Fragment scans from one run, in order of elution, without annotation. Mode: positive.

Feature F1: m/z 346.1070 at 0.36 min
mz,intensity
264.8561,150
264.8458,278
220.8591,999
182.9127,146
176.8697,407
175.0736,204
172.0692,179
154.9322,323
127.0515,141
97.0456,139

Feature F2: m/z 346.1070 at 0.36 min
mz,intensity
264.8505,166
220.8580,999
202.0716,75
176.8708,269
175.0688,67
172.0783,84
156.9293,170
154.9349,74
154.9265,84
97.0385,109

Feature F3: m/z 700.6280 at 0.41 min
mz,intensity
562.6321,254
544.6522,186
544.6177,152
525.6451,157
486.7247,157
402.7584,999
318.8014,442
261.2500,170
212.8551,390
122.9291,330

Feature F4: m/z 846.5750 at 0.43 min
mz,intensity
644.6812,116
543.7209,260
444.7703,49
442.7692,650
343.8203,52
341.8182,999
242.8649,30
240.8809,73
240.8678,459
139.9131,60

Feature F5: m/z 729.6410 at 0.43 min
mz,intensity
527.7484,39
442.7678,84
426.8055,59
426.7914,70
341.8198,752
325.8446,171
240.8671,999
139.9156,220

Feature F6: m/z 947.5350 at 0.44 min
mz,intensity
745.6110,64
644.6724,727
543.7216,999
444.7888,49
444.7718,110
442.7681,957
341.8178,973
240.8695,383
139.9220,52
139.9138,128

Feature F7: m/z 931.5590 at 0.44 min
mz,intensity
644.6807,126
628.6959,702
543.7328,135
543.7186,369
527.7458,406
442.7676,845
426.8027,366
341.8172,999
240.8678,355
139.9165,307

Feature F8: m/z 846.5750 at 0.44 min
mz,intensity
644.6649,57
543.7178,320
444.7938,40
442.7975,66
442.7697,769
341.8171,999
252.9804,41
240.8668,479
139.9157,131

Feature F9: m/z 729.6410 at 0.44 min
mz,intensity
442.7825,56
426.7917,149
341.8187,816
325.8515,92
325.8341,80
252.9789,30
240.8664,999
139.9144,262

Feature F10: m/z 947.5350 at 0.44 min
mz,intensity
745.6196,174
644.6792,911
545.7032,116
543.9349,140
543.7325,561
543.7124,232
442.7755,999
341.8190,804
240.8669,198
139.9176,120

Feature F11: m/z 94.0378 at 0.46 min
mz,intensity
92.0498,144
80.0501,273
79.0412,999
78.0361,423
78.0303,89
77.0401,75
65.0422,131
52.0369,107
50.0181,99
50.0149,58

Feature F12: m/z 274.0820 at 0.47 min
mz,intensity
169.0605,444
168.0748,345
153.0619,167
150.0658,293
138.0575,999
125.0723,315
124.0402,595
123.0552,215
100.0771,240
70.0641,213

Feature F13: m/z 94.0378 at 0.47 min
mz,intensity
92.0472,97
80.0505,197
80.0448,115
79.0417,999
78.0343,625
67.0532,39
65.0390,138
52.0317,67
52.0276,35
51.0244,51

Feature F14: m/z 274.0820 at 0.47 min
mz,intensity
215.0842,433
171.0780,531
169.0648,591
168.0745,999
159.0950,402
138.0614,703
138.0552,524
125.0735,697
124.0413,719
113.0707,497

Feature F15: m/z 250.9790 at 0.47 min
mz,intensity
188.0869,345
188.0643,267
188.0530,377
162.0775,999
160.0595,269
152.0780,287
148.0628,755
136.0690,269
127.0522,247
119.0470,314

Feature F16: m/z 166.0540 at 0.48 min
mz,intensity
151.0700,380
151.0621,728
148.0754,184
135.0297,184
122.0963,276
121.0897,892
120.0801,630
107.0736,999
106.0735,191
106.0652,439

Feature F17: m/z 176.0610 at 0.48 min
mz,intensity
158.0989,137
144.0629,155
134.0674,203
130.1242,265
106.0648,172
102.0372,155
98.0606,999
87.0505,216
87.0444,385
70.0643,680

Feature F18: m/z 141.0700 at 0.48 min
mz,intensity
123.0903,999
107.0621,139
97.0773,142
96.0858,191
96.0442,158
95.0611,535
86.0627,214
84.0477,149
68.0480,298
66.0392,137

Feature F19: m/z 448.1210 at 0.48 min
mz,intensity
328.1185,303
327.1140,999
309.0980,177
297.0969,246
285.0921,224
267.0803,991
266.0919,160
255.0790,272
201.0685,198
145.0766,203

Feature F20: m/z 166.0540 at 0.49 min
mz,intensity
151.0633,999
149.0464,122
148.0759,205
122.0941,180
121.0885,765
121.0735,117
120.0817,545
107.0733,878
106.0664,388
92.0494,118

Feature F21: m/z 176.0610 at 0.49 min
mz,intensity
161.0784,188
145.1024,196
131.0693,412
131.0612,586
107.0658,233
104.0487,209
98.0598,999
87.0486,182
70.0701,585
70.0643,310

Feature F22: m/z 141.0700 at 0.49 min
mz,intensity
123.0910,470
123.0552,223
115.0524,185
96.0822,181
96.0475,999
96.0416,314
95.0612,211
82.0640,341
68.0498,552
66.0350,387

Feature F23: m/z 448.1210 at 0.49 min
mz,intensity
327.1058,999
309.0986,236
267.0768,959
266.0916,179
255.0797,423
243.0779,237
240.0893,131
201.0665,184
145.0751,248
138.0594,132

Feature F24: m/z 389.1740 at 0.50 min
mz,intensity
319.1173,123
312.1594,241
294.1390,118
293.1611,110
237.0902,260
227.1024,471
178.0488,199
177.0663,113
117.1021,466
100.0780,999

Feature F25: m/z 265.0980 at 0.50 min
mz,intensity
248.1314,232
206.1197,175
205.1084,999
194.0972,203
178.1025,155
177.0893,172
166.1036,214
166.0951,390
148.1125,203
139.0837,155

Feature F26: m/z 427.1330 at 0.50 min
mz,intensity
410.2674,287
410.2126,167
392.2462,143
383.1596,123
365.1880,136
312.0514,119
311.0652,999
266.1421,209
265.1542,205
239.0803,176

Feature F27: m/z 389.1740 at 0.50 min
mz,intensity
329.1898,179
312.1557,389
311.1760,269
294.1476,510
237.0906,263
227.1042,356
178.0445,194
117.1017,434
100.0801,558
100.0741,999

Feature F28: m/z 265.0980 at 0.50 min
mz,intensity
205.1119,999
205.1007,397
191.0995,333
188.1452,465
178.1050,465
176.0890,338
166.0980,534
148.1206,366
108.0542,328
107.0608,544

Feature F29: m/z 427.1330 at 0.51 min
mz,intensity
410.2628,117
328.1078,148
311.0682,999
283.0742,117
247.1226,101
245.0578,109
239.0891,283
155.1153,123
155.0566,130
114.0232,250

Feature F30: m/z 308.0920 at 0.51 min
mz,intensity
263.1086,663
263.0984,743
247.1062,332
193.1207,303
180.0702,681
180.0609,999
162.0535,594
152.0403,392
123.0605,316
123.0492,221

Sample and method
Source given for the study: cover crops
Preparation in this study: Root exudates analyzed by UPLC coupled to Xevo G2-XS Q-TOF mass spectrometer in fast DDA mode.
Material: root exudate
Dataset: CoverCrop RootExudates LCMS/MS DDA
